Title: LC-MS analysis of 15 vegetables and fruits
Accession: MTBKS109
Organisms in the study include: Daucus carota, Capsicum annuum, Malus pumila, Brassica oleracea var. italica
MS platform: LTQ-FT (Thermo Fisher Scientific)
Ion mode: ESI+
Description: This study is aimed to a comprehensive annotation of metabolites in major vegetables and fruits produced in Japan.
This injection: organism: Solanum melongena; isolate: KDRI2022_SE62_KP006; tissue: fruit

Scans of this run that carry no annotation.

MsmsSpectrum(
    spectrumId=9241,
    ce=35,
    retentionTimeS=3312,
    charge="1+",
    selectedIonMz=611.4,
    peak_list={
    222.2: 0.07,
    303.2: 0.10,
    358.3: 0.06,
    360.2: 0.31,
    361.3: 0.07,
    430.4: 0.04,
    431.4: 0.05,
    472.4: 0.05,
    473.3: 0.82,
    474.3: 0.87,
    521.3: 0.11,
    522.3: 0.12,
    539.3: 0.06,
    540.3: 0.05,
    592.4: 0.33,
    593.4: 1.00,
    594.4: 0.73,
    595.5: 0.11
}
)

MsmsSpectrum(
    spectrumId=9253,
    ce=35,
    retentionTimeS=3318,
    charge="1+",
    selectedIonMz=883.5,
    peak_list={
    345.2: 0.11,
    375.2: 0.15,
    393.2: 0.17,
    411.3: 0.31,
    429.3: 1.00,
    591.2: 0.32,
    710.7: 0.17,
    721.5: 0.12,
    736.8: 0.19,
    761.4: 0.12,
    773.2: 0.12,
    801.3: 0.18,
    837.4: 0.11,
    846.9: 0.29,
    854.0: 0.12,
    864.9: 0.60,
    865.8: 0.42,
    866.6: 0.18
}
)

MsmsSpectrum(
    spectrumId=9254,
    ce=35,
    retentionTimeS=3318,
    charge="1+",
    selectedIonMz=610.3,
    peak_list={
    222.2: 0.03,
    358.2: 0.04,
    360.3: 0.10,
    430.4: 0.02,
    471.2: 0.02,
    473.2: 1.00,
    474.4: 0.02,
    521.3: 0.09,
    522.4: 0.05,
    524.2: 0.02,
    535.3: 0.04,
    539.3: 0.07,
    592.4: 0.50,
    593.4: 0.49,
    594.5: 0.06
}
)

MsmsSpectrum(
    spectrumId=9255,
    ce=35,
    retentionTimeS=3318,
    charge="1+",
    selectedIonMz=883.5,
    peak_list={
    414.4: 0.04,
    429.2: 0.13,
    430.2: 0.07,
    572.4: 0.04,
    599.4: 0.15,
    634.4: 0.08,
    653.6: 0.03,
    722.7: 0.04,
    728.3: 0.12,
    737.3: 1.00,
    737.9: 0.03,
    738.6: 0.04,
    746.3: 0.14,
    748.0: 0.04,
    814.9: 0.04,
    865.8: 0.09,
    866.4: 0.70,
    867.5: 0.05
}
)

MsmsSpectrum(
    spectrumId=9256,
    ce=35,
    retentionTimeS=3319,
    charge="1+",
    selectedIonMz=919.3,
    peak_list={
    303.1: 0.77,
    465.1: 0.21,
    757.0: 1.00
}
)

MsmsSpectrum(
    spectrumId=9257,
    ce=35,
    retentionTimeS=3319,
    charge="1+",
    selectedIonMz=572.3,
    peak_list={
    212.8: 0.03,
    230.3: 0.06,
    230.9: 0.46,
    233.1: 0.03,
    248.9: 0.05,
    339.2: 0.02,
    357.0: 0.41,
    373.7: 0.04,
    374.9: 1.00,
    379.2: 0.04,
    380.2: 0.03,
    392.9: 0.25,
    410.3: 0.07,
    410.9: 0.07,
    553.4: 0.04,
    554.4: 0.05
}
)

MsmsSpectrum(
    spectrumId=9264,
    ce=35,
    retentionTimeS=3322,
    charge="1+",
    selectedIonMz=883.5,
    peak_list={
    295.1: 0.06,
    393.4: 0.16,
    399.2: 0.06,
    411.3: 0.75,
    429.2: 0.92,
    570.4: 0.07,
    573.5: 0.13,
    591.2: 0.18,
    719.3: 0.15,
    728.7: 0.05,
    737.3: 0.18,
    787.4: 0.07,
    812.4: 0.06,
    846.9: 0.07,
    851.7: 0.07,
    865.1: 1.00,
    865.8: 0.12,
    866.6: 0.22
}
)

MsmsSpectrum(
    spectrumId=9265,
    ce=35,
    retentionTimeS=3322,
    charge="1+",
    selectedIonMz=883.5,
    peak_list={
    394.3: 0.06,
    411.3: 0.10,
    429.1: 0.13,
    430.2: 0.16,
    539.1: 0.05,
    576.3: 0.05,
    581.4: 0.09,
    592.4: 0.05,
    599.5: 0.26,
    720.1: 0.05,
    737.4: 0.80,
    746.3: 0.08,
    759.4: 0.09,
    787.2: 0.06,
    851.7: 0.07,
    865.8: 0.15,
    866.5: 1.00,
    867.5: 0.08
}
)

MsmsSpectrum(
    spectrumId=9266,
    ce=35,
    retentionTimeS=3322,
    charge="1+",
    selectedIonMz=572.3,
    peak_list={
    231.0: 0.55,
    233.0: 0.03,
    249.0: 0.09,
    339.2: 0.02,
    356.0: 0.03,
    357.1: 0.47,
    374.3: 0.28,
    375.0: 1.00,
    379.2: 0.03,
    392.8: 0.25,
    410.7: 0.11,
    553.3: 0.05,
    554.4: 0.05
}
)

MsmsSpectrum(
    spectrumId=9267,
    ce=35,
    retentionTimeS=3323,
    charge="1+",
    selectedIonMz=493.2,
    peak_list={
    172.9: 0.03,
    189.1: 0.03,
    202.8: 0.03,
    235.0: 0.07,
    255.2: 0.05,
    257.1: 0.08,
    283.0: 0.03,
    293.3: 0.03,
    301.1: 0.26,
    319.2: 1.00,
    338.4: 0.02,
    339.3: 0.04,
    388.2: 0.03,
    447.3: 0.03,
    456.3: 0.05,
    474.4: 0.16,
    475.2: 0.18,
    484.4: 0.08
}
)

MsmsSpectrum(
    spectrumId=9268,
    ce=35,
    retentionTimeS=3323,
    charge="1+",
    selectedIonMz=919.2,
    peak_list={
    303.1: 0.62,
    465.0: 0.22,
    627.1: 0.03,
    757.0: 1.00
}
)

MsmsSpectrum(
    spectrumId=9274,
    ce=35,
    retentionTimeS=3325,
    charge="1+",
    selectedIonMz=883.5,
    peak_list={
    301.1: 0.06,
    411.3: 0.65,
    429.3: 0.80,
    470.7: 0.06,
    474.3: 0.06,
    573.4: 0.06,
    591.3: 0.26,
    682.5: 0.07,
    737.3: 0.40,
    836.2: 0.07,
    838.3: 0.06,
    847.1: 0.12,
    851.0: 0.08,
    855.3: 0.08,
    864.8: 0.19,
    865.4: 1.00,
    866.5: 0.07,
    867.7: 0.07
}
)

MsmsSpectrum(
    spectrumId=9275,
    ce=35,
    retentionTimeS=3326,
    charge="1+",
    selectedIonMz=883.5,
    peak_list={
    411.3: 0.05,
    412.2: 0.17,
    429.2: 0.13,
    430.2: 0.06,
    541.5: 0.05,
    557.0: 0.05,
    581.4: 0.11,
    617.3: 0.04,
    737.3: 0.43,
    738.2: 0.10,
    825.7: 0.07,
    837.4: 0.05,
    840.7: 0.05,
    848.7: 0.04,
    862.1: 0.05,
    863.9: 0.06,
    866.5: 1.00,
    867.8: 0.08
}
)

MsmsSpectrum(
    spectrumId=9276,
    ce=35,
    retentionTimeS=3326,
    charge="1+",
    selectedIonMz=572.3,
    peak_list={
    212.9: 0.03,
    230.3: 0.07,
    231.0: 0.50,
    233.0: 0.03,
    248.8: 0.10,
    339.0: 0.03,
    357.0: 0.45,
    374.3: 0.22,
    374.9: 1.00,
    379.2: 0.04,
    392.2: 0.03,
    392.9: 0.23,
    410.7: 0.14,
    554.4: 0.04
}
)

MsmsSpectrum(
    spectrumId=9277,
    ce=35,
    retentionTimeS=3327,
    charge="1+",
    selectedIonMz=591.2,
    peak_list={
    237.2: 0.03,
    260.1: 0.03,
    284.2: 0.10,
    316.1: 0.42,
    367.1: 0.19,
    387.3: 0.03,
    393.3: 0.02,
    399.0: 1.00,
    411.2: 0.02,
    462.1: 0.91,
    516.2: 0.08,
    521.4: 0.03,
    572.6: 0.04,
    573.3: 0.22
}
)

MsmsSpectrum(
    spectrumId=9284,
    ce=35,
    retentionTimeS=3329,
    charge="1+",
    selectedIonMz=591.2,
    peak_list={
    237.0: 0.02,
    260.0: 0.04,
    284.2: 0.12,
    316.2: 0.32,
    367.1: 0.17,
    387.3: 0.03,
    399.0: 1.00,
    411.2: 0.02,
    462.1: 0.70,
    516.1: 0.05,
    572.8: 0.07,
    573.4: 0.16
}
)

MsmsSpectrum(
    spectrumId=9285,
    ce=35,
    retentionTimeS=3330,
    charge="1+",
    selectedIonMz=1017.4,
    peak_list={
    483.6: 0.92,
    489.5: 0.32,
    527.2: 0.31,
    707.1: 0.24,
    733.5: 0.30,
    745.5: 0.29,
    765.9: 0.36,
    783.9: 0.25,
    797.6: 0.33,
    837.7: 0.63,
    854.5: 1.00,
    869.2: 0.34,
    888.5: 0.33,
    897.8: 0.49,
    944.6: 0.52,
    955.7: 0.19,
    957.8: 0.35,
    998.9: 0.88
}
)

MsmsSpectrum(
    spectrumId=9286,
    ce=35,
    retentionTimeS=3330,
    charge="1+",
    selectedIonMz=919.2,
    peak_list={
    303.0: 0.78,
    465.0: 0.24,
    757.1: 1.00
}
)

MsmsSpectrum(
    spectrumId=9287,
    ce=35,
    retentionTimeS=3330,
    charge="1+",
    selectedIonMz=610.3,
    peak_list={
    222.1: 0.12,
    360.2: 0.25,
    361.3: 0.09,
    431.4: 0.06,
    465.3: 0.06,
    473.2: 0.91,
    474.2: 0.98,
    521.3: 0.11,
    522.3: 0.20,
    523.4: 0.08,
    525.2: 0.06,
    536.3: 0.07,
    539.4: 0.09,
    540.4: 0.07,
    592.3: 0.34,
    593.4: 1.00,
    594.4: 0.75,
    595.4: 0.10
}
)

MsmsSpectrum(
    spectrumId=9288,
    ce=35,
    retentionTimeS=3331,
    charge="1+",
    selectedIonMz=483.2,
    peak_list={
    237.0: 0.02,
    257.2: 0.05,
    272.2: 0.03,
    275.3: 0.09,
    293.2: 1.00,
    311.3: 0.14,
    364.6: 0.06,
    372.9: 0.19,
    385.2: 0.05,
    419.6: 0.03,
    423.1: 0.04,
    437.4: 0.03,
    441.3: 0.03,
    447.0: 0.10,
    447.8: 0.04,
    455.5: 0.03,
    464.6: 0.14,
    465.3: 0.44
}
)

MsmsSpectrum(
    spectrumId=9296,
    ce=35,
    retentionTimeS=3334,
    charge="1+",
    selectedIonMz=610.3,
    peak_list={
    222.1: 0.39,
    303.3: 0.06,
    360.2: 1.00,
    361.3: 0.06,
    373.3: 0.04,
    374.3: 0.08,
    391.3: 0.11,
    430.2: 0.03,
    431.4: 0.04,
    473.2: 0.09,
    474.3: 0.12,
    475.3: 0.12,
    522.4: 0.02,
    523.3: 0.03,
    593.5: 0.11,
    594.4: 0.42,
    595.4: 0.42,
    596.5: 0.04
}
)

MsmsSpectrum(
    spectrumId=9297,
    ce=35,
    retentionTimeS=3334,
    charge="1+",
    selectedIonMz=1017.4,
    peak_list={
    622.5: 0.22,
    647.6: 0.22,
    663.6: 0.08,
    691.5: 0.10,
    774.6: 0.14,
    844.6: 0.24,
    855.5: 0.63,
    871.0: 0.21,
    896.5: 0.23,
    907.5: 0.32,
    967.6: 0.29,
    973.3: 0.25,
    981.2: 0.09,
    985.3: 0.14,
    987.6: 0.97,
    989.6: 0.24,
    998.6: 1.00,
    999.5: 0.20
}
)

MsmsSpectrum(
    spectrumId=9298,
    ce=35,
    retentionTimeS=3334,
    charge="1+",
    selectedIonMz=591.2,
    peak_list={
    237.1: 0.03,
    260.3: 0.02,
    284.1: 0.05,
    316.1: 0.17,
    367.2: 0.20,
    399.0: 1.00,
    462.2: 0.39,
    516.3: 0.04,
    532.5: 0.03,
    572.6: 0.06,
    573.4: 0.10,
    578.4: 0.02,
    582.5: 0.02
}
)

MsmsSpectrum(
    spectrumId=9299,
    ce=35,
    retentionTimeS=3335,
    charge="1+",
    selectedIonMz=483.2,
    peak_list={
    212.8: 0.03,
    275.3: 0.05,
    293.2: 1.00,
    307.3: 0.03,
    310.7: 0.08,
    311.3: 0.22,
    312.1: 0.03,
    321.2: 0.06,
    373.1: 0.10,
    382.4: 0.03,
    391.0: 0.04,
    423.5: 0.06,
    430.1: 0.03,
    441.5: 0.04,
    447.4: 0.19,
    450.7: 0.03,
    465.0: 0.59,
    468.0: 0.04
}
)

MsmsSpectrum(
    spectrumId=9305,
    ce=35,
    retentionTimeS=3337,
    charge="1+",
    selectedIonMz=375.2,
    peak_list={
    127.0: 0.13,
    137.0: 0.15,
    219.6: 0.11,
    230.9: 0.09,
    281.2: 0.10,
    290.6: 0.15,
    295.2: 0.20,
    310.9: 0.13,
    314.5: 0.13,
    325.8: 0.10,
    329.1: 0.15,
    339.7: 0.14,
    342.9: 0.20,
    353.7: 0.14,
    357.1: 1.00,
    358.1: 0.33,
    365.7: 0.12,
    366.9: 0.15
}
)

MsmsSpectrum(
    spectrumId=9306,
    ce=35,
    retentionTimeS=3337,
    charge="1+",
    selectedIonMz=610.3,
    peak_list={
    222.1: 0.42,
    303.3: 0.04,
    360.2: 1.00,
    361.4: 0.07,
    373.3: 0.06,
    374.4: 0.12,
    391.3: 0.12,
    430.4: 0.04,
    431.3: 0.03,
    466.3: 0.04,
    473.2: 0.09,
    474.3: 0.11,
    475.3: 0.07,
    522.3: 0.04,
    593.6: 0.15,
    594.5: 0.47,
    595.4: 0.46,
    596.3: 0.03
}
)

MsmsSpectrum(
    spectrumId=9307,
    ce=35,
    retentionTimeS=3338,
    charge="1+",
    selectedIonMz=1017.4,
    peak_list={
    483.7: 0.21,
    512.2: 0.20,
    530.4: 0.19,
    552.2: 0.44,
    692.2: 0.23,
    719.3: 0.37,
    777.6: 0.60,
    810.6: 0.23,
    854.6: 0.21,
    902.4: 0.18,
    962.0: 0.33,
    967.5: 0.35,
    972.5: 0.70,
    984.6: 0.44,
    985.5: 0.54,
    992.6: 0.78,
    993.7: 1.00,
    999.4: 0.76
}
)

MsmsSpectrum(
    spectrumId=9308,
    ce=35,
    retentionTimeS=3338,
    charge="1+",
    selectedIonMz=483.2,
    peak_list={
    217.9: 0.07,
    266.9: 0.05,
    275.2: 0.08,
    293.2: 1.00,
    310.2: 0.05,
    311.2: 0.29,
    349.3: 0.05,
    365.7: 0.06,
    373.0: 0.09,
    380.4: 0.05,
    395.3: 0.06,
    439.4: 0.19,
    447.3: 0.13,
    448.0: 0.08,
    463.7: 0.11,
    465.2: 0.70,
    474.3: 0.06,
    475.4: 0.06
}
)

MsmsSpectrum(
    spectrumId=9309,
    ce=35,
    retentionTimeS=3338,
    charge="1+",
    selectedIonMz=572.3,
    peak_list={
    230.4: 0.10,
    231.1: 0.61,
    232.1: 0.23,
    248.9: 0.11,
    249.9: 0.05,
    357.0: 0.39,
    358.1: 0.36,
    374.3: 0.16,
    375.0: 1.00,
    375.9: 0.92,
    392.8: 0.20,
    393.4: 0.10,
    394.1: 0.20,
    410.9: 0.16,
    411.8: 0.06,
    499.4: 0.04,
    554.4: 0.08,
    555.4: 0.12
}
)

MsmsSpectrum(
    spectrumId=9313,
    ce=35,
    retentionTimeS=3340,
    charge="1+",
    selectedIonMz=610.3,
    peak_list={
    358.2: 0.05,
    360.3: 0.18,
    375.3: 0.03,
    430.3: 0.05,
    471.3: 0.05,
    472.4: 0.07,
    473.3: 0.44,
    521.3: 0.26,
    522.3: 0.13,
    523.3: 0.03,
    524.2: 0.11,
    535.4: 0.10,
    536.3: 0.02,
    539.3: 0.14,
    540.4: 0.02,
    592.4: 0.81,
    593.4: 1.00,
    594.3: 0.15
}
)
